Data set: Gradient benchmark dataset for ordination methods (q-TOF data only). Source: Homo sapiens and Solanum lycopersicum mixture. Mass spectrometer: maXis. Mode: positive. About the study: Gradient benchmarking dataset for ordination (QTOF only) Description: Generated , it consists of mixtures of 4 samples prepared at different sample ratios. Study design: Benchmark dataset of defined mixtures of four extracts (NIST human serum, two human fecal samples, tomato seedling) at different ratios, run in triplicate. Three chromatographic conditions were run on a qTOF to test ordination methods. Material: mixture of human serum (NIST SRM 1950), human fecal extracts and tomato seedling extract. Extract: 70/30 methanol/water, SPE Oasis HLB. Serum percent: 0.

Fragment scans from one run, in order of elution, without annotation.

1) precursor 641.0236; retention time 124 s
very strong [over 70%] at m/z 602.0271.
medium [10 to 30%] at m/z 582.0201 / 603.0333.
weak [up to 10%] at m/z 144.0024 / 175.0863 / 194.0987 / 222.1164 / 295.2110 / 455.9887 / 517.9999 / 538.0211 / 540.0178 / 561.9762 / 637.9622.

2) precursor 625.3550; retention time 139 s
very strong [over 70%] at m/z 622.0290.
strong [30 to 70%] at m/z 623.0323.
medium [10 to 30%] at m/z 540.0054.
weak [up to 10%] at m/z 222.1131 / 331.9547 / 393.9711 / 413.9767 / 415.9730 / 455.9886 / 475.9938 / 477.9904 / 541.0088 / 558.0176 / 623.3443.

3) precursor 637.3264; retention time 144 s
very strong [over 70%] at m/z 344.1743.
strong [30 to 70%] at m/z 343.1644.
medium [10 to 30%] at m/z 345.1754 / 469.2507 / 512.2413 / 602.0168 / 637.3240.
weak [up to 10%] at m/z 337.1068 / 346.1774 / 371.0845 / 469.1179 / 470.2660 / 510.2074 / 513.2401.

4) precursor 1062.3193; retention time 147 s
very strong [over 70%] at m/z 446.1236 / 1062.3271.
strong [30 to 70%] at m/z 147.0433 / 608.1739.
medium [10 to 30%] at m/z 293.1019 / 430.1316 / 447.1223 / 609.1818 / 622.0251 / 900.2666 / 901.2787.
weak [up to 10%] at m/z 362.1029 / 363.1131 / 770.2273.

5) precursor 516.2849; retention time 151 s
very strong [over 70%] at m/z 516.2858.
medium [10 to 30%] at m/z 133.0880 / 161.1321 / 163.1482 / 175.1495 / 177.1152 / 187.1511 / 191.1434 / 228.0410 / 235.1323 / 391.2946 / 409.3083 / 455.3260 / 513.2693.

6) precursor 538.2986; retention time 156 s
very strong [over 70%] at m/z 538.2960.
medium [10 to 30%] at m/z 89.0607 / 133.0855 / 177.1126.
weak [up to 10%] at m/z 133.0667 / 137.0593 / 144.0755 / 161.0615 / 181.0447 / 188.1052 / 283.1678 / 296.1035 / 535.7930 / 536.2929.

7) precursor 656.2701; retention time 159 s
very strong [over 70%] at m/z 195.0662.
strong [30 to 70%] at m/z 207.0650.
medium [10 to 30%] at m/z 147.0439 / 179.0712.
weak [up to 10%] at m/z 151.0399 / 175.0394 / 180.0747 / 196.0681 / 208.0682 / 403.1395 / 597.1903 / 598.2047 / 622.0256 / 656.2618.

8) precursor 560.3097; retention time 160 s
very strong [over 70%] at m/z 560.3088.
weak [up to 10%] at m/z 133.0873 / 147.0482 / 166.0938 / 177.1114 / 188.1036 / 199.0993 / 221.1398 / 279.1137 / 283.1799 / 316.1591 / 557.3024 / 557.8073 / 558.3061.

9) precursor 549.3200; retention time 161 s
very strong [over 70%] at m/z 133.0867.
strong [30 to 70%] at m/z 89.0585 / 177.1127.
medium [10 to 30%] at m/z 90.0637 / 131.0732 / 180.0971 / 221.1360 / 265.1639 / 305.1565 / 493.9950.
weak [up to 10%] at m/z 134.0880 / 375.1994 / 435.2237 / 437.2379.

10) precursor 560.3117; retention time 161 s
very strong [over 70%] at m/z 560.3066.
medium [10 to 30%] at m/z 177.1131.
weak [up to 10%] at m/z 133.0879 / 156.0747 / 221.1351 / 229.1325 / 233.0665 / 251.0480 / 285.1241 / 332.1689 / 557.3055 / 557.7972 / 558.3047 / 558.3859.

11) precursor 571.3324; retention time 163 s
very strong [over 70%] at m/z 133.0849.
strong [30 to 70%] at m/z 89.0597 / 177.1109.
medium [10 to 30%] at m/z 221.1386 / 239.1475.
weak [up to 10%] at m/z 87.0417 / 134.0896 / 178.1138 / 179.1252 / 187.0327 / 222.1411 / 283.1678 / 481.2572 / 569.3144.

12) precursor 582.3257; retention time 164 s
very strong [over 70%] at m/z 582.3207.
weak [up to 10%] at m/z 89.0608 / 133.0841 / 144.0748 / 166.0894 / 177.1118 / 188.1046 / 221.1390 / 331.1698 / 558.0123 / 567.2946 / 579.3090 / 579.8130 / 580.3148.

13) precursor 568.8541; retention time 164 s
very strong [over 70%] at m/z 133.0851.
strong [30 to 70%] at m/z 89.0602 / 177.1120.
medium [10 to 30%] at m/z 221.1379 / 283.1740.
weak [up to 10%] at m/z 134.0937 / 175.0934 / 199.0968 / 331.1692 / 375.1942 / 391.1912 / 393.2107 / 419.2211 / 463.2574.

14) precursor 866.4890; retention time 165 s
very strong [over 70%] at m/z 866.4837.
weak [up to 10%] at m/z 866.2480.

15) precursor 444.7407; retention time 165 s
very strong [over 70%] at m/z 396.3233.
strong [30 to 70%] at m/z 397.3254 / 444.7390.
medium [10 to 30%] at m/z 150.0541 / 162.0935 / 178.0584 / 181.0751 / 183.0594 / 187.0055 / 203.0502 / 246.0703 / 269.1243 / 285.0705 / 375.0771.

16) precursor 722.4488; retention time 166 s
very strong [over 70%] at m/z 722.4421.
weak [up to 10%] at m/z 111.0453 / 126.1154 / 147.0415 / 168.1015 / 289.1040 / 351.0966 / 423.6621 / 599.2933 / 600.3209 / 720.4219.

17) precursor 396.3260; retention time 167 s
very strong [over 70%] at m/z 396.3260.
weak [up to 10%] at m/z 98.0936 / 111.0778 / 126.0928 / 144.0805 / 160.0779 / 170.1490 / 178.9804 / 202.0842 / 228.0953 / 251.0817 / 258.0486 / 317.2070 / 339.2200.

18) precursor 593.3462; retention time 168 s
very strong [over 70%] at m/z 133.0849 / 177.1115.
strong [30 to 70%] at m/z 89.0594.
medium [10 to 30%] at m/z 221.1338 / 283.1714 / 287.1470 / 316.1216 / 398.3402.
weak [up to 10%] at m/z 102.0677 / 124.0826 / 144.0787 / 199.0938 / 343.1658 / 398.2958.

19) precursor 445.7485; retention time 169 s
very strong [over 70%] at m/z 398.3391.
strong [30 to 70%] at m/z 399.3433 / 430.3296 / 445.7447.
medium [10 to 30%] at m/z 428.3129.
weak [up to 10%] at m/z 98.0962 / 128.0695 / 273.2202 / 372.7162 / 380.3290 / 400.3505 / 401.3459 / 429.3184 / 431.3309.

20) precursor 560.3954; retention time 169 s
very strong [over 70%] at m/z 560.3903.
medium [10 to 30%] at m/z 558.3739.
weak [up to 10%] at m/z 398.3388.

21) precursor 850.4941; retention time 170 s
very strong [over 70%] at m/z 850.4871.

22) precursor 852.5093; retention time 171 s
very strong [over 70%] at m/z 852.5043.
weak [up to 10%] at m/z 850.4891.

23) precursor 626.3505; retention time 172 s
very strong [over 70%] at m/z 626.3452.
strong [30 to 70%] at m/z 623.0285.
medium [10 to 30%] at m/z 624.0298.
weak [up to 10%] at m/z 133.0853 / 144.0776 / 177.1107 / 188.1017 / 221.1372 / 478.9869 / 541.0058 / 542.0076 / 622.0220 / 623.3360 / 623.8415.

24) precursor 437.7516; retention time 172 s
very strong [over 70%] at m/z 398.3388.
strong [30 to 70%] at m/z 399.3385 / 437.7519.
medium [10 to 30%] at m/z 98.0985 / 151.0399 / 258.1167.
weak [up to 10%] at m/z 85.0310 / 117.0517 / 130.0649 / 143.0006 / 237.0287 / 239.0973 / 319.0548 / 400.3512.

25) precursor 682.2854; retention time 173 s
very strong [over 70%] at m/z 221.0794.
strong [30 to 70%] at m/z 207.0637.
medium [10 to 30%] at m/z 147.0429 / 179.0692 / 222.0831.
weak [up to 10%] at m/z 119.0486 / 145.0282 / 175.0373 / 177.0531 / 208.0680 / 403.1363 / 623.2082 / 624.2100 / 682.2797.

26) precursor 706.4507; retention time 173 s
very strong [over 70%] at m/z 706.4464.
weak [up to 10%] at m/z 704.4345.

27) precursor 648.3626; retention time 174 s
very strong [over 70%] at m/z 648.3570.
weak [up to 10%] at m/z 89.0601 / 133.0849 / 144.0760 / 166.0891 / 177.1111 / 188.1016 / 210.1149 / 221.1377 / 645.3495 / 645.8502 / 646.3561.

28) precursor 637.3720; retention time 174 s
very strong [over 70%] at m/z 133.0855.
strong [30 to 70%] at m/z 177.1109.
medium [10 to 30%] at m/z 89.0596 / 144.0774 / 221.1374 / 283.1734.
weak [up to 10%] at m/z 87.0430 / 102.0686 / 131.0683 / 166.0905 / 175.0958 / 178.1141 / 331.1718 / 375.1948.

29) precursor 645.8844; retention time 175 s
very strong [over 70%] at m/z 133.0849 / 177.1105.
strong [30 to 70%] at m/z 144.0777.
medium [10 to 30%] at m/z 89.0597 / 166.0882 / 188.1019 / 210.1151 / 221.1393.
weak [up to 10%] at m/z 178.1142 / 199.0916 / 283.1723 / 569.3070 / 613.3333 / 644.0026.

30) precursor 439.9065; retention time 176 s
very strong [over 70%] at m/z 251.0776.
strong [30 to 70%] at m/z 133.0873 / 163.0271 / 177.1094 / 196.0841 / 207.0510 / 233.0702 / 277.0932 / 321.1205.
medium [10 to 30%] at m/z 252.0799 / 303.1090 / 347.1317 / 365.1442 / 438.2308.

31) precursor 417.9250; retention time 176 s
very strong [over 70%] at m/z 295.1425.
medium [10 to 30%] at m/z 130.0633 / 133.0840 / 296.1455.
weak [up to 10%] at m/z 89.0564 / 126.0910 / 173.0601 / 205.0866 / 217.0871 / 235.1169 / 236.1366 / 249.1417 / 294.1345 / 300.0791.

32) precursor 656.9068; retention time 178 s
very strong [over 70%] at m/z 133.0855.
strong [30 to 70%] at m/z 177.1120.
medium [10 to 30%] at m/z 89.0588 / 221.1383.
weak [up to 10%] at m/z 117.0903 / 131.0692 / 144.0759 / 166.0912 / 175.0970 / 178.1137 / 283.1729 / 287.1456 / 331.1727 / 617.3265.

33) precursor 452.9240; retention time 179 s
very strong [over 70%] at m/z 177.1086 / 251.0805 / 277.0954.
strong [30 to 70%] at m/z 89.0597 / 133.0844 / 174.0681 / 207.0525 / 233.0688 / 321.1172.
medium [10 to 30%] at m/z 196.0873 / 221.1397 / 240.1072 / 262.1267 / 337.0922.

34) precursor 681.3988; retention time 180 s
very strong [over 70%] at m/z 133.0854 / 177.1110.
strong [30 to 70%] at m/z 221.1367.
medium [10 to 30%] at m/z 89.0606 / 144.0761 / 221.0800 / 283.1748.
weak [up to 10%] at m/z 131.0697 / 134.0887 / 166.0917 / 178.1157 / 188.1025 / 309.1875 / 331.1671.

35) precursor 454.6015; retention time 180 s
very strong [over 70%] at m/z 133.0852.
strong [30 to 70%] at m/z 89.0592 / 177.1121.
medium [10 to 30%] at m/z 221.1376 / 305.1554 / 349.1826 / 393.2074 / 437.2351.
weak [up to 10%] at m/z 117.0893 / 124.0816 / 131.0682 / 199.0913 / 394.2111 / 438.2414.

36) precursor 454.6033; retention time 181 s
very strong [over 70%] at m/z 133.0855.
strong [30 to 70%] at m/z 89.0580 / 177.1096 / 393.2045.
medium [10 to 30%] at m/z 124.0785 / 221.1374 / 305.1585 / 349.1845 / 437.2326.
weak [up to 10%] at m/z 102.0681 / 133.0643 / 287.1431 / 303.1414 / 394.2173.

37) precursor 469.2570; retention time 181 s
very strong [over 70%] at m/z 133.0851 / 251.0759 / 277.0944 / 467.2456.
strong [30 to 70%] at m/z 144.0752 / 177.1106 / 196.0884 / 207.0517 / 218.0978 / 221.1366 / 233.0676.
medium [10 to 30%] at m/z 89.0596 / 138.0324 / 240.1121.

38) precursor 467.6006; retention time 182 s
very strong [over 70%] at m/z 133.0841 / 177.1114 / 207.0522 / 251.0795 / 277.0962.
strong [30 to 70%] at m/z 174.0728 / 189.0404 / 196.0857 / 221.1353 / 233.0680 / 240.1137 / 321.1218 / 365.1456.
medium [10 to 30%] at m/z 163.0283.

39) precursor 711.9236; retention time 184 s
very strong [over 70%] at m/z 133.0846 / 177.1106.
strong [30 to 70%] at m/z 89.0597 / 144.0776 / 166.0897 / 221.1377.
medium [10 to 30%] at m/z 134.0864 / 178.1121 / 188.1019 / 210.1149 / 232.1288 / 265.1625 / 283.1740 / 701.3937.

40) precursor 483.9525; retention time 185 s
very strong [over 70%] at m/z 133.0853.
strong [30 to 70%] at m/z 89.0597 / 177.1112.
medium [10 to 30%] at m/z 102.0678 / 221.1373 / 305.1576 / 349.1813 / 393.2081 / 437.2335 / 481.2588.
weak [up to 10%] at m/z 134.0877 / 331.1730 / 463.2477 / 479.2417.

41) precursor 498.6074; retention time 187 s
very strong [over 70%] at m/z 498.6039.
strong [30 to 70%] at m/z 133.0847 / 177.1121 / 496.5995 / 496.9333.
medium [10 to 30%] at m/z 89.0577 / 144.0783 / 207.0531 / 233.0657 / 251.0790 / 277.0959.
weak [up to 10%] at m/z 196.0857 / 218.0970 / 321.1195.

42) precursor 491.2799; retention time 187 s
very strong [over 70%] at m/z 133.0856 / 177.1115.
medium [10 to 30%] at m/z 89.0586 / 144.0745 / 152.0582 / 174.0729 / 196.0847 / 221.1375 / 251.0815 / 277.0906 / 283.1755 / 375.1943 / 479.2454 / 481.2604.

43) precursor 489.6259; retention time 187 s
very strong [over 70%] at m/z 133.0850.
strong [30 to 70%] at m/z 89.0595 / 177.1111.
medium [10 to 30%] at m/z 131.0692 / 166.0899 / 174.0728 / 221.1373 / 233.0708 / 240.1144 / 251.0827 / 277.0907 / 349.1883 / 393.2075 / 437.2299.

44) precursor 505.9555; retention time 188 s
very strong [over 70%] at m/z 133.0853 / 177.1115.
strong [30 to 70%] at m/z 89.0591.
medium [10 to 30%] at m/z 144.0775 / 152.0599 / 166.0909 / 174.0728 / 188.1010 / 196.0845 / 221.1384 / 283.1763 / 375.1972 / 437.2307 / 481.2593.

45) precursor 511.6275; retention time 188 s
very strong [over 70%] at m/z 133.0851 / 177.1111.
strong [30 to 70%] at m/z 144.0759 / 166.0889 / 188.1036 / 221.1383 / 233.0688 / 251.0783 / 277.0938.
medium [10 to 30%] at m/z 89.0592 / 147.0368 / 174.0715 / 196.0857 / 207.0534.

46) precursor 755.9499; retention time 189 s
very strong [over 70%] at m/z 133.0854.
strong [30 to 70%] at m/z 144.0772 / 166.0897 / 177.1118 / 188.1033 / 221.1379.
medium [10 to 30%] at m/z 89.0612 / 178.1152 / 210.1175 / 283.1743 / 309.1889.
weak [up to 10%] at m/z 232.1268 / 265.1597 / 745.4135.

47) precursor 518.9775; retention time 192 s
very strong [over 70%] at m/z 133.0846.
strong [30 to 70%] at m/z 177.1114.
medium [10 to 30%] at m/z 89.0599 / 144.0757 / 221.1369.
weak [up to 10%] at m/z 102.0667 / 152.0583 / 166.0876 / 174.0728 / 199.0939 / 240.1113 / 283.1752 / 375.1989 / 435.2185.

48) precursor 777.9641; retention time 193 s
very strong [over 70%] at m/z 133.0844 / 177.1114.
medium [10 to 30%] at m/z 89.0597 / 131.0674 / 144.0748 / 166.0887 / 199.1258 / 221.1379.
weak [up to 10%] at m/z 87.0414 / 102.0675 / 113.0606 / 175.0971 / 265.1644 / 309.1910.

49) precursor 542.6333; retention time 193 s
very strong [over 70%] at m/z 542.6295.
medium [10 to 30%] at m/z 133.0854 / 540.6241 / 540.9579.
weak [up to 10%] at m/z 89.0595 / 144.0762 / 166.0899 / 177.1108 / 188.1026 / 210.1142 / 221.1383 / 233.0674 / 251.0795 / 277.0936.

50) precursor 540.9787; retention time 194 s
very strong [over 70%] at m/z 133.0856 / 177.1111.
strong [30 to 70%] at m/z 144.0771 / 166.0913.
medium [10 to 30%] at m/z 89.0590 / 138.0316 / 147.0374 / 188.1028 / 196.0859 / 210.1148 / 221.1378 / 251.0799 / 277.0958 / 525.2861.

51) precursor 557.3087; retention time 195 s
very strong [over 70%] at m/z 557.3047.
medium [10 to 30%] at m/z 555.2996 / 555.6368.
weak [up to 10%] at m/z 89.0605 / 133.0861 / 144.0761 / 166.0904 / 177.1113 / 188.1027 / 210.1157 / 221.1374 / 232.1298 / 251.0801.

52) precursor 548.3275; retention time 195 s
very strong [over 70%] at m/z 133.0849 / 177.1113.
strong [30 to 70%] at m/z 144.0761 / 166.0894.
medium [10 to 30%] at m/z 89.0600 / 152.0589 / 174.0723 / 188.1024 / 210.1160 / 221.1372 / 283.1758 / 525.2882.
weak [up to 10%] at m/z 331.1715 / 481.2607.

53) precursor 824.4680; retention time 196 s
very strong [over 70%] at m/z 824.4629.
weak [up to 10%] at m/z 89.0609 / 133.0849 / 134.0895 / 144.0765 / 166.0886 / 177.1105 / 178.1171 / 188.1024 / 210.1147 / 221.1368 / 821.4556 / 821.9662 / 822.4638.

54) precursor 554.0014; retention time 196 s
very strong [over 70%] at m/z 133.0850 / 177.1113.
strong [30 to 70%] at m/z 144.0762.
medium [10 to 30%] at m/z 89.0595 / 102.0679 / 166.0893 / 188.1023 / 196.0853 / 210.1145 / 221.1373 / 233.0687 / 251.0780 / 277.0951.
weak [up to 10%] at m/z 147.0398.

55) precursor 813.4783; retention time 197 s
very strong [over 70%] at m/z 133.0849 / 177.1111.
medium [10 to 30%] at m/z 87.0369 / 89.0600 / 134.0847 / 144.0728 / 175.0960 / 178.1146 / 221.1337 / 265.1647 / 287.1388 / 309.1863.
weak [up to 10%] at m/z 117.0921 / 188.1013.

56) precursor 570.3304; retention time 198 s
very strong [over 70%] at m/z 133.0849.
strong [30 to 70%] at m/z 144.0761 / 166.0900 / 177.1113 / 188.1019 / 221.1368.
medium [10 to 30%] at m/z 89.0593 / 160.0459 / 210.1160 / 232.1287 / 277.0931 / 525.2848.

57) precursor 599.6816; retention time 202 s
very strong [over 70%] at m/z 133.0854 / 144.0760 / 177.1117.
strong [30 to 70%] at m/z 166.0898 / 188.1026 / 221.1381.
medium [10 to 30%] at m/z 89.0591 / 210.1160 / 232.1287 / 254.1417.

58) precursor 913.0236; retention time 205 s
very strong [over 70%] at m/z 910.5124 / 911.5167.
strong [30 to 70%] at m/z 913.0186.
medium [10 to 30%] at m/z 133.0847 / 177.1104 / 210.1171 / 283.1785.
weak [up to 10%] at m/z 89.0569 / 175.0956 / 178.1184 / 221.1394 / 227.1123 / 391.1314 / 525.2969.

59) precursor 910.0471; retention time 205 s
very strong [over 70%] at m/z 133.0849 / 177.1102.
strong [30 to 70%] at m/z 283.1773.
medium [10 to 30%] at m/z 89.0650 / 137.0637 / 147.0754 / 155.0995 / 175.0965 / 177.0533 / 221.1358 / 239.1464 / 327.1404 / 437.0806 / 622.0364.

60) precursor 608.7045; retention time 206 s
very strong [over 70%] at m/z 133.0855.
strong [30 to 70%] at m/z 89.0608 / 177.1123.
medium [10 to 30%] at m/z 102.0681 / 124.0810.
weak [up to 10%] at m/z 87.0443 / 117.0928 / 131.0718 / 134.0918 / 146.0938 / 180.1015 / 221.1385 / 239.1492 / 283.1745.

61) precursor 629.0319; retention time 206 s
very strong [over 70%] at m/z 133.0854.
strong [30 to 70%] at m/z 144.0776 / 166.0902 / 177.1106 / 188.1032.
medium [10 to 30%] at m/z 89.0604 / 178.1136 / 210.1166 / 221.1375 / 265.1643 / 283.1760 / 613.3391.
weak [up to 10%] at m/z 287.1466 / 419.2248.

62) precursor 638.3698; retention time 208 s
very strong [over 70%] at m/z 133.0852 / 177.1113.
medium [10 to 30%] at m/z 89.0605 / 102.0694 / 134.0897 / 144.0782 / 166.0904 / 178.1125 / 188.1001 / 210.1177 / 221.1375 / 283.1753 / 393.2058 / 602.0273.

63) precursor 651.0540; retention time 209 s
very strong [over 70%] at m/z 133.0867 / 177.1114.
strong [30 to 70%] at m/z 89.0601 / 221.1370.
medium [10 to 30%] at m/z 144.0760 / 166.0899 / 178.1151 / 188.1038 / 210.1154 / 283.1750 / 349.1847 / 393.2101 / 613.3389.
weak [up to 10%] at m/z 309.1897.

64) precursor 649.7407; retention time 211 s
very strong [over 70%] at m/z 133.0853.
strong [30 to 70%] at m/z 177.1124.
medium [10 to 30%] at m/z 89.0587 / 221.1353 / 283.1798.
weak [up to 10%] at m/z 117.0932 / 124.0832 / 144.0797 / 165.0507 / 175.0938 / 204.0726 / 437.2360 / 507.2691 / 622.0191.

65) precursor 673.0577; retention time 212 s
very strong [over 70%] at m/z 133.0853.
strong [30 to 70%] at m/z 144.0772 / 177.1111 / 283.1774.
medium [10 to 30%] at m/z 89.0610 / 102.0665 / 166.0864 / 188.1020 / 221.1337 / 222.1388 / 265.1646 / 337.0732 / 355.0834 / 373.1024.

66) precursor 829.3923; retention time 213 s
very strong [over 70%] at m/z 250.1544.
medium [10 to 30%] at m/z 251.1566 / 310.1927 / 338.1852 / 829.3856.
weak [up to 10%] at m/z 146.0586 / 222.1589 / 293.1271 / 311.1925 / 312.2065 / 339.1922 / 356.1970 / 474.2055 / 723.3519.

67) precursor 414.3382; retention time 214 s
very strong [over 70%] at m/z 414.3343.
weak [up to 10%] at m/z 121.0656 / 124.0735 / 151.1178 / 168.0923 / 173.1362 / 184.1311 / 197.0823 / 209.0798 / 241.0671 / 251.0871 / 273.2119 / 322.1023 / 412.3223.

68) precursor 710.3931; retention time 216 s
very strong [over 70%] at m/z 710.3907.
strong [30 to 70%] at m/z 585.3088.
medium [10 to 30%] at m/z 177.1160 / 459.2158 / 460.2057 / 460.2309 / 461.2242 / 586.3081 / 622.0405 / 708.3801.
weak [up to 10%] at m/z 89.0586 / 133.0843 / 188.0999 / 584.2907.

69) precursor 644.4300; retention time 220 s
very strong [over 70%] at m/z 644.4261.
medium [10 to 30%] at m/z 156.0762 / 254.1512 / 492.3192 / 608.4032 / 626.4230.
weak [up to 10%] at m/z 110.0683 / 137.0585 / 332.1982 / 510.3308 / 511.3316 / 528.3426 / 602.0224 / 627.4428.

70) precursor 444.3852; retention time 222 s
very strong [over 70%] at m/z 444.3811.
strong [30 to 70%] at m/z 137.0587.
medium [10 to 30%] at m/z 308.0695 / 442.3557.
weak [up to 10%] at m/z 109.1007 / 127.9860 / 147.0374 / 162.0583 / 187.0395 / 253.1953 / 295.0725 / 309.0712 / 318.1086 / 439.1839.

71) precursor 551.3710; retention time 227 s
very strong [over 70%] at m/z 426.2727.
strong [30 to 70%] at m/z 301.1887 / 427.2770.
medium [10 to 30%] at m/z 300.1803 / 302.1940.
weak [up to 10%] at m/z 126.0929 / 166.0873 / 180.1025 / 278.1889 / 299.1726 / 303.1696 / 424.2553 / 428.2802 / 549.3444.

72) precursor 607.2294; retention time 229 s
very strong [over 70%] at m/z 315.0490.
medium [10 to 30%] at m/z 168.1011 / 316.0545.
weak [up to 10%] at m/z 166.0842 / 169.1024 / 180.1012 / 275.1752 / 293.1856 / 294.1826 / 301.1537 / 314.9787 / 317.0568 / 480.1265 / 481.1313.

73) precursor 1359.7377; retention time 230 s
very strong [over 70%] at m/z 437.3029.
strong [30 to 70%] at m/z 235.1318 / 438.3066 / 453.2977 / 455.3129 / 481.2921.
medium [10 to 30%] at m/z 187.1472 / 201.1623 / 203.1775 / 391.2978 / 419.2930 / 435.2871 / 456.3172 / 499.3041.

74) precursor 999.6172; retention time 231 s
very strong [over 70%] at m/z 437.3027.
strong [30 to 70%] at m/z 187.1467 / 201.1633 / 235.1323 / 391.2956 / 435.2885 / 455.3139 / 481.2936.
medium [10 to 30%] at m/z 191.1770 / 203.1781 / 409.3103 / 419.2925 / 438.3065 / 453.2958.

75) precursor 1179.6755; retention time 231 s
very strong [over 70%] at m/z 437.3037 / 455.3138.
strong [30 to 70%] at m/z 187.1472 / 391.2974 / 409.3092 / 419.2932 / 435.2869 / 453.2986 / 481.2919.
medium [10 to 30%] at m/z 201.1629 / 247.1680 / 438.3059 / 456.3132 / 471.3078.

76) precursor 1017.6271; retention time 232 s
very strong [over 70%] at m/z 391.2959 / 437.3038 / 455.3139 / 481.2934.
strong [30 to 70%] at m/z 187.1476 / 201.1620 / 409.3128 / 419.2928 / 438.3083 / 453.2971.
medium [10 to 30%] at m/z 175.1492 / 235.1303 / 435.2880 / 471.3060.

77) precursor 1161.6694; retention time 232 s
very strong [over 70%] at m/z 391.3000 / 437.3036 / 453.2958 / 455.3138.
strong [30 to 70%] at m/z 155.0696 / 187.1469 / 201.1635 / 235.1329 / 419.2934 / 435.2829 / 438.3036 / 456.3223 / 471.3071 / 481.2935.

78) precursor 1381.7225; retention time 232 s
very strong [over 70%] at m/z 1381.7112.
weak [up to 10%] at m/z 155.0702 / 173.0821 / 185.1320 / 205.1042 / 235.1289 / 245.1581 / 257.1422 / 437.3043 / 438.3120 / 439.3097 / 455.3146 / 457.3240 / 703.3659.

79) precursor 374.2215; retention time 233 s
very strong [over 70%] at m/z 250.1454.
strong [30 to 70%] at m/z 235.1208 / 249.1357.
medium [10 to 30%] at m/z 220.1051 / 221.1031 / 236.1255 / 247.9352 / 251.1464.
weak [up to 10%] at m/z 253.9967 / 265.9543 / 271.1286 / 271.9264 / 311.9534 / 316.0450.

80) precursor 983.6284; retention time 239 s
very strong [over 70%] at m/z 437.3009.
strong [30 to 70%] at m/z 187.1461 / 201.1622 / 203.1781 / 438.3074 / 455.3162.
medium [10 to 30%] at m/z 191.1774 / 203.1425 / 235.1327 / 391.2993 / 409.3108 / 419.2939 / 421.3069 / 439.3177.

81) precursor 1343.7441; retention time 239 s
very strong [over 70%] at m/z 437.3022 / 455.3133.
strong [30 to 70%] at m/z 203.1776 / 391.2981 / 419.2954 / 438.3024 / 439.3141 / 465.2995.
medium [10 to 30%] at m/z 201.1645 / 235.1335 / 409.3069 / 456.3109 / 483.3092 / 501.3217.

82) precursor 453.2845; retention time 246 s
very strong [over 70%] at m/z 453.2790.
medium [10 to 30%] at m/z 351.2463.
weak [up to 10%] at m/z 79.0562 / 130.0643 / 159.1168 / 173.1318 / 185.1302 / 325.2522 / 352.2551 / 375.2525 / 376.2502 / 393.2575 / 416.1467 / 434.1628.

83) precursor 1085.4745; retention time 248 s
very strong [over 70%] at m/z 1085.4690.
weak [up to 10%] at m/z 146.0550 / 155.0678 / 163.0334 / 296.1046 / 347.1649 / 387.1143 / 445.3023 / 446.2951 / 493.2713 / 609.3533 / 622.0262 / 877.3828 / 1083.5243.

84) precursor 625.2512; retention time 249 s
very strong [over 70%] at m/z 622.0290.
strong [30 to 70%] at m/z 623.0323.
medium [10 to 30%] at m/z 540.0063.
weak [up to 10%] at m/z 331.9539 / 351.9632 / 393.9728 / 413.9771 / 415.9743 / 455.9866 / 475.9940 / 477.9916 / 541.0099 / 558.0180 / 559.0200.

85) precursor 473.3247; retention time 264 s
very strong [over 70%] at m/z 473.3238.
medium [10 to 30%] at m/z 133.1032.
weak [up to 10%] at m/z 131.0863 / 135.0413 / 135.0768 / 149.0925 / 159.1201 / 169.1020 / 173.1320 / 175.1487 / 177.1637 / 191.1389 / 203.1845 / 209.1304.

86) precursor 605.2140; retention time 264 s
very strong [over 70%] at m/z 480.1313.
medium [10 to 30%] at m/z 315.0488 / 479.1193 / 481.1348.
weak [up to 10%] at m/z 168.0908 / 185.0915 / 228.1027 / 245.1403 / 406.0911 / 478.1122 / 480.2699 / 482.1395 / 603.3076 / 605.2074.

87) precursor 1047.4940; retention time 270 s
very strong [over 70%] at m/z 429.3007.
strong [30 to 70%] at m/z 591.3535.
medium [10 to 30%] at m/z 295.1030 / 315.2328 / 411.2899 / 430.3048 / 592.3522.
weak [up to 10%] at m/z 115.0408 / 145.0494 / 163.0583 / 297.2253 / 325.1107 / 431.3099 / 477.2798.

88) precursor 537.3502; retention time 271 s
very strong [over 70%] at m/z 156.0770.
strong [30 to 70%] at m/z 110.0722.
medium [10 to 30%] at m/z 492.3195 / 493.3265 / 510.3319 / 528.3411.
weak [up to 10%] at m/z 157.0856 / 165.0890 / 227.1428 / 229.1595 / 319.2441 / 337.2483 / 430.3220 / 511.3316.

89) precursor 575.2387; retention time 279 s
very strong [over 70%] at m/z 330.0983 / 450.1517.
medium [10 to 30%] at m/z 304.1105 / 331.0987 / 451.1542.
weak [up to 10%] at m/z 165.0211 / 270.0798 / 335.1438 / 429.2264 / 450.0938 / 452.1562 / 499.3103 / 519.3691 / 575.2427.

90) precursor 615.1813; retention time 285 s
very strong [over 70%] at m/z 615.1794.
strong [30 to 70%] at m/z 180.1025.
weak [up to 10%] at m/z 130.0790 / 147.1199 / 181.1060 / 216.1226 / 277.1459 / 312.1375 / 317.1744 / 318.1783 / 335.1058 / 556.1067 / 556.1694 / 557.1606.

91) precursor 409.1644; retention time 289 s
very strong [over 70%] at m/z 409.1659.
medium [10 to 30%] at m/z 339.2204.
weak [up to 10%] at m/z 150.0285 / 156.0674 / 156.1218 / 187.0083 / 213.0539 / 254.1996 / 271.2061 / 319.1997 / 321.2010 / 340.1748 / 390.2387 / 392.2207.
